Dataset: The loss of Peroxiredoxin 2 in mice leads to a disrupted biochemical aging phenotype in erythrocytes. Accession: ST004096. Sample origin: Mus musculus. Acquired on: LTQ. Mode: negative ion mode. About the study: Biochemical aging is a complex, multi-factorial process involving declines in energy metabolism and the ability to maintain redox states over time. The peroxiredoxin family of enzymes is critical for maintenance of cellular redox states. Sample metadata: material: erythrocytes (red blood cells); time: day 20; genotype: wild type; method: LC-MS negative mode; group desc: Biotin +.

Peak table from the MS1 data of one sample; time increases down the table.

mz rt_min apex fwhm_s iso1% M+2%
272.1 2.48 4.0e3 3 - -
331.3 2.48 1.4e3 5 - -
216.2 2.49 2.0e3 3 - -
328.4 2.49 2.1e3 14 - -
633.1 2.49 1.4e3 3 - -
298.4 2.50 1.7e3 5 - -
487.6 2.50 1.5e3 2 46 -
432.7 2.50 1.5e3 6 - -
250.7 2.51 2.5e3 5 - -
220.2 2.51 1.6e3 5 - -
237.1 2.52 3.1e3 5 - -
427.3 2.52 4.9e3 2 - -
263.1 2.53 1.5e3 7 - -
326.4 2.53 1.4e3 4 - -
148.2 2.54 8.4e3 3 - -
144.3 2.55 4.5e3 13 - -
233.1 2.55 2.2e3 5 - -
356.7 2.55 1.8e3 17 - -
350.6 2.56 1.6e3 16 37 -
258.4 2.56 1.5e3 7 - -
110.2 2.56 1.5e3 4 - -
326.9 2.56 1.4e3 5 - -
357.2 2.57 2.1e3 2 - -
266.6 2.57 1.8e3 3 - -
390.9 2.57 1.6e3 2 - -
363.2 2.58 1.4e3 10 - -
259.0 2.59 1.4e3 6 - -
461.0 2.59 1.4e3 3 - -
312.7 2.60 2.2e3 3 - -
574.1 2.60 1.6e3 2 51 -
440.3 2.60 1.5e3 2 - -
170.2 2.62 3.9e3 4 - -
389.0 2.62 1.8e3 5 - -
217.0 2.62 2.4e3 27 - -
296.6 2.63 1.7e3 12 - -
417.3 2.63 1.3e3 5 - -
194.2 2.64 5.5e3 3 - -
438.9 2.64 1.5e3 2 - -
326.4 2.64 1.4e3 2 - -
333.0 2.65 1.4e3 2 - -
